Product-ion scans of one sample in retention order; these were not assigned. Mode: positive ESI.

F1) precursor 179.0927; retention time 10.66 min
strong (>30%): 56.0138 137.0821
medium (5-30%): 68.0499 95.0606 97.0399 110.0713 136.0870 138.1024 162.1025 179.0928

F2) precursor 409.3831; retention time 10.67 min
strong (>30%): 81.0703 95.0858 107.0858 109.1014 121.1016 123.1169 137.1322 149.1325
medium (5-30%): 69.0706 229.1947

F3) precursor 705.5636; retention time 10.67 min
strong (>30%): 89.9431 121.1009 135.1165 153.1573 363.3701 505.3676 522.0031 575.0967 588.4096

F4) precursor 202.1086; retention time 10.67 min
strong (>30%): 161.0819
medium (5-30%): 64.0210 79.0294 93.0449 120.0557 121.0640 179.0925 202.1081
weak (<5%): 162.0876

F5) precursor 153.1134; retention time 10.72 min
strong (>30%): 95.0606 112.0872 136.0868 153.1131
medium (5-30%): 70.0656 71.0608 85.0765 109.0764 110.0717 111.0918

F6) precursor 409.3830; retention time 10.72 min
strong (>30%): 81.0704 95.0858 109.1014 121.1009 123.1171 135.1167 137.1324 149.1322
medium (5-30%): 69.0704 107.0856

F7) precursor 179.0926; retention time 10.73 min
strong (>30%): 95.0607 137.0820
medium (5-30%): 56.0137 97.0400 110.0714 136.0866 138.1024 161.0820 162.1024 179.0933

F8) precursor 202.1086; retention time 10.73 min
strong (>30%): 161.0820
medium (5-30%): 93.0451 120.0556 162.0872 179.0923 202.1085
weak (<5%): 79.0294

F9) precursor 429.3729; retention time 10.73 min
strong (>30%): 165.0909
medium (5-30%): 57.0706 71.0862 149.0962 163.1115 164.0832 177.0907 191.1067 205.1227 311.2947

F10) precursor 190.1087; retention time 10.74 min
strong (>30%): 107.0606 148.0867 149.0816 190.1081
medium (5-30%): 67.0296 80.0499 108.0558 150.0897 163.0977 173.0822

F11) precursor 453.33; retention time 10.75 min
strong (>30%): 308.8074 318.7917 336.8021
medium (5-30%): 187.0362 208.8833 226.8934 285.8145 291.8050 325.8095 326.8179

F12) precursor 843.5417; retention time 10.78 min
strong (>30%): 503.2439 521.2547 565.2448
medium (5-30%): 491.2056 492.2131 504.2471 522.2579 537.2495 566.2460
weak (<5%): 477.2642

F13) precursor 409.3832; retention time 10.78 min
strong (>30%): 81.0703 95.0859 109.1014 121.1012 123.1171 137.1325 149.1319
medium (5-30%): 69.0704 107.0856 135.1166

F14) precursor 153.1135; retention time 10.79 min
strong (>30%): 111.0918 112.0873 136.0868 153.1133
medium (5-30%): 70.0657 71.0608 85.0765 95.0607 110.0715 111.0804

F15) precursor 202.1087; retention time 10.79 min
strong (>30%): 161.0821
medium (5-30%): 120.0557 179.0931 202.1086
weak (<5%): 79.0294 93.0452 121.0640 162.0865

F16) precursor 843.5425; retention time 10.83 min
strong (>30%): 503.2443 565.2449
medium (5-30%): 477.2650 491.2077 492.2130 504.2481 521.2551 537.2499 566.2469
weak (<5%): 64.0850

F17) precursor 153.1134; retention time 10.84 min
strong (>30%): 112.0872 136.0867 153.1131
medium (5-30%): 59.0609 70.0656 71.0609 95.0606 110.0715 111.0801 111.0918

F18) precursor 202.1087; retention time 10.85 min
strong (>30%): 161.0819
medium (5-30%): 64.0199 120.0557 179.0923 202.1086
weak (<5%): 79.0296 134.0712

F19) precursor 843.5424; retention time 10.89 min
strong (>30%): 503.2439 565.2446
medium (5-30%): 491.2064 492.2119 504.2472 521.2542 522.2576 537.2500 566.2459
weak (<5%): 477.2656

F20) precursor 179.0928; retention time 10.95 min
strong (>30%): 137.0822
medium (5-30%): 56.0138 64.0505 68.0499 95.0608 97.0400 110.0720 136.0869 138.1024 179.0929

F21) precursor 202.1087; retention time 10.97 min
strong (>30%): 161.0820
medium (5-30%): 63.9357 93.0452 120.0557 179.0926 202.1089
weak (<5%): 79.0295 121.0635 162.0861

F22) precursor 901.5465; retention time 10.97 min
strong (>30%): 545.2183
medium (5-30%): 64.0431 499.2119 517.2237 518.2289 529.2234 546.2216 555.2005 573.2136 605.2378

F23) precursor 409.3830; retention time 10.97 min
strong (>30%): 81.0704 95.0858 107.0856 109.1014 121.1010 123.1169 135.1167 137.1322
medium (5-30%): 147.1169 149.1325

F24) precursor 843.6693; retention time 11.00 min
strong (>30%): 503.2428 843.6681
medium (5-30%): 65.9800 521.2538 565.2455
weak (<5%): 65.9770 136.1033 474.7639 504.2466 645.5889

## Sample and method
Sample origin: Euphorbiaceae
Instrument: Q-Exactive Plus
Preparation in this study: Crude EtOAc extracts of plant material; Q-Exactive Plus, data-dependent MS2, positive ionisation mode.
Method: Q-Exactive Plus, ddMS2, positive mode
Extract: ethyl acetate
Material: plant crude extract
Setting: New Caledonia
Project: New Caledonian Euphorbiaceae part1
Keywords: euphorbiaceae, new-caledonia
Accession: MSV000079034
